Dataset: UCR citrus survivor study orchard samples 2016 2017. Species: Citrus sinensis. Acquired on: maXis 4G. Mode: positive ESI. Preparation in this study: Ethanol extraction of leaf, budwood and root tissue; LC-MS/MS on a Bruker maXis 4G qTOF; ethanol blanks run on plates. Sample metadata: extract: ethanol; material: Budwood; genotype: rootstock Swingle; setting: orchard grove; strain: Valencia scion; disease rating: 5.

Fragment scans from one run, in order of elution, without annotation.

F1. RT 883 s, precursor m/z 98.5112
[77.9979,5%] | [79.0130,3%] | [86.0059,6%] | [87.0035,100%] | [88.0036,2%] | [90.9464,6%] | [96.0091,71%] | [97.0095,22%]

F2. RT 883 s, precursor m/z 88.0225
[77.9977,26%] | [86.0047,100%]

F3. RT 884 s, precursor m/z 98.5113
[77.9993,3%] | [86.0067,7%] | [87.0029,83%] | [87.0256,2%] | [90.9468,5%] | [95.0097,6%] | [95.9411,2%] | [96.0082,100%] | [97.0076,4%]

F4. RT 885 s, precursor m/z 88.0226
[86.0062,100%]

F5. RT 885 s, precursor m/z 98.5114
[77.9990,3%] | [79.0201,2%] | [86.0074,7%] | [87.0035,100%] | [88.0025,4%] | [88.0242,3%] | [90.9476,4%] | [95.0140,5%] | [96.0093,96%] | [97.0090,4%]

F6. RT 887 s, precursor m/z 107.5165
[77.0020,31%] | [86.0068,44%] | [87.0008,22%] | [95.0115,100%] | [97.9534,18%]

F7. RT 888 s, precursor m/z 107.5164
[86.0030,71%] | [86.0247,24%] | [87.0038,19%] | [93.0186,70%] | [95.0107,100%] | [96.0551,20%]

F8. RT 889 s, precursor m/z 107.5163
[85.9802,11%] | [86.0067,100%] | [86.0993,9%] | [87.0064,19%] | [95.0089,56%] | [97.0068,20%] | [98.9858,11%] | [104.0179,26%] | [104.0362,23%]

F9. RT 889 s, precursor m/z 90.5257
[78.0000,5%] | [79.0172,4%] | [86.8928,2%] | [87.0033,100%] | [88.0055,4%] | [88.0228,31%]

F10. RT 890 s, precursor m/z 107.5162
[76.9993,29%] | [78.9933,21%] | [86.0061,26%] | [95.0106,100%] | [95.0299,34%] | [96.0099,51%] | [99.0121,18%]

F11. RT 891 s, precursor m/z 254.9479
[112.9507,12%] | [137.0033,8%] | [167.9179,10%] | [169.9372,15%] | [179.9263,9%] | [185.9276,6%] | [194.0877,11%] | [195.9091,14%] | [197.8884,9%] | [198.9303,14%] | [198.9890,10%] | [201.9289,12%] | [203.9333,37%] | [204.9793,5%] | [207.9868,9%] | [210.9347,6%] | [213.9230,100%] | [214.9162,9%] | [215.9480,12%] | [219.9373,4%] | [225.8916,6%] | [229.9379,11%] | [230.9509,7%] | [231.8921,7%] | [231.9294,63%] | [232.9784,10%] | [237.1189,11%] | [239.9280,6%] | [242.9228,11%] | [246.1939,6%] | [247.9652,8%] | [249.9095,14%] | [250.9373,6%]

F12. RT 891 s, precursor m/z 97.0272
[77.9973,4%] | [86.0079,5%] | [87.0030,100%] | [92.0844,3%] | [95.0123,19%]

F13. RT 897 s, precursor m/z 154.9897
[83.0506,10%] | [84.9580,10%] | [92.9547,18%] | [95.0587,11%] | [97.9653,8%] | [106.9919,14%] | [112.0096,12%] | [112.0746,9%] | [112.9500,7%] | [113.9642,33%] | [114.0525,9%] | [122.9679,11%] | [125.9813,7%] | [126.9694,14%] | [130.9640,15%] | [131.9728,100%] | [132.9722,13%] | [133.9457,7%] | [133.9728,9%] | [141.9585,18%] | [141.9837,8%] | [143.9679,7%] | [147.9880,7%] | [148.9765,21%] | [149.9808,13%] | [151.9750,9%]

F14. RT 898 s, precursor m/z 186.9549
[84.9612,15%] | [90.9455,10%] | [91.9496,11%] | [97.9654,9%] | [99.9675,14%] | [105.9319,7%] | [112.9530,10%] | [113.9641,8%] | [114.9698,23%] | [116.9697,10%] | [117.9283,9%] | [117.9796,28%] | [118.9398,17%] | [119.9519,10%] | [119.9740,12%] | [121.9693,8%] | [123.9446,15%] | [125.9611,23%] | [136.9531,53%] | [140.9450,8%] | [145.9215,21%] | [146.9612,8%] | [150.9981,14%] | [151.9683,9%] | [153.9545,9%] | [159.9683,19%] | [161.9769,14%] | [163.9021,13%] | [163.9410,100%] | [164.9457,7%] | [174.9909,21%] | [179.9790,8%] | [181.9485,78%] | [182.9517,21%] | [184.9680,30%]

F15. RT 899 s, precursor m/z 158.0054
[86.0574,5%] | [88.9532,11%] | [89.9374,14%] | [90.8743,6%] | [90.9482,100%] | [95.9503,4%] | [95.9727,14%] | [97.0066,12%] | [97.9679,34%] | [101.9525,12%] | [106.9375,11%] | [106.9920,47%] | [108.9576,7%] | [109.9490,9%] | [110.9570,8%] | [111.9705,8%] | [113.9644,11%] | [114.9742,45%] | [115.9773,21%] | [116.9765,28%] | [125.0022,63%] | [126.9541,7%] | [127.0027,7%] | [127.9707,8%] | [128.9516,33%] | [131.9752,23%] | [135.9456,54%] | [136.9506,11%] | [141.9570,18%] | [146.9608,23%] | [149.9799,5%] | [151.9578,27%] | [153.9542,56%] | [154.9552,14%]

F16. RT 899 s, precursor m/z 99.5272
[77.9984,2%] | [86.0063,5%] | [87.0034,100%] | [88.0062,9%] | [90.9475,7%] | [92.9441,4%] | [95.0101,3%] | [96.0092,41%] | [97.0080,7%]

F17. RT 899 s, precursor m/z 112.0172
[77.9988,5%] | [87.0039,100%] | [90.9462,15%] | [95.9871,2%] | [96.0089,64%] | [97.0095,10%] | [98.0049,8%] | [99.0165,3%] | [99.9472,17%] | [100.9424,3%] | [101.9450,3%] | [105.0135,9%] | [106.0135,4%] | [107.0136,3%]

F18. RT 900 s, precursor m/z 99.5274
[77.9995,9%] | [79.0163,5%] | [86.0065,8%] | [86.9443,3%] | [87.0040,100%] | [88.0054,3%] | [88.0232,9%] | [89.0021,3%] | [90.9466,23%] | [95.0122,4%] | [95.9740,2%] | [96.0087,57%] | [97.0091,5%] | [98.0070,4%]

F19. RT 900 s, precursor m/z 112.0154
[77.9982,7%] | [87.0037,100%] | [90.9473,11%] | [96.0094,64%] | [97.0099,5%] | [99.0103,6%] | [99.9477,9%] | [100.9438,3%] | [105.0129,4%] | [106.0140,6%]

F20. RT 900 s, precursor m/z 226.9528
[74.9493,7%] | [89.9370,7%] | [90.9444,14%] | [98.9710,6%] | [100.9435,5%] | [104.9570,5%] | [113.9609,12%] | [114.9695,9%] | [115.0475,6%] | [117.9417,8%] | [118.9398,7%] | [123.9474,7%] | [126.9562,9%] | [128.0632,6%] | [128.9478,18%] | [135.9397,7%] | [136.9505,14%] | [143.9353,5%] | [145.9337,9%] | [146.9619,7%] | [155.0422,7%] | [159.9648,15%] | [161.9453,16%] | [163.9388,43%] | [174.9789,5%] | [177.9560,5%] | [179.9566,20%] | [181.9487,100%] | [183.9425,5%] | [184.9745,14%] | [185.0580,6%] | [186.9563,45%] | [187.9579,7%] | [202.9235,7%] | [204.9464,15%] | [204.9682,40%]

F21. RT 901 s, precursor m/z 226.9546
[90.9480,13%] | [91.0521,10%] | [91.9583,15%] | [100.9397,10%] | [107.9544,12%] | [113.9642,21%] | [114.9421,10%] | [115.0415,13%] | [116.9694,17%] | [117.9772,23%] | [118.9364,16%] | [119.9495,10%] | [126.9523,15%] | [136.9549,33%] | [138.9659,13%] | [141.9621,29%] | [142.9623,19%] | [145.8981,14%] | [145.9328,26%] | [153.9583,10%] | [158.9904,13%] | [159.9671,11%] | [160.9065,11%] | [160.9681,16%] | [161.9737,19%] | [163.9394,62%] | [175.9824,13%] | [181.9518,88%] | [184.9714,18%] | [186.9536,100%] | [192.9755,12%] | [202.9670,21%] | [204.9423,12%] | [204.9635,69%] | [205.9674,12%] | [210.8876,16%]
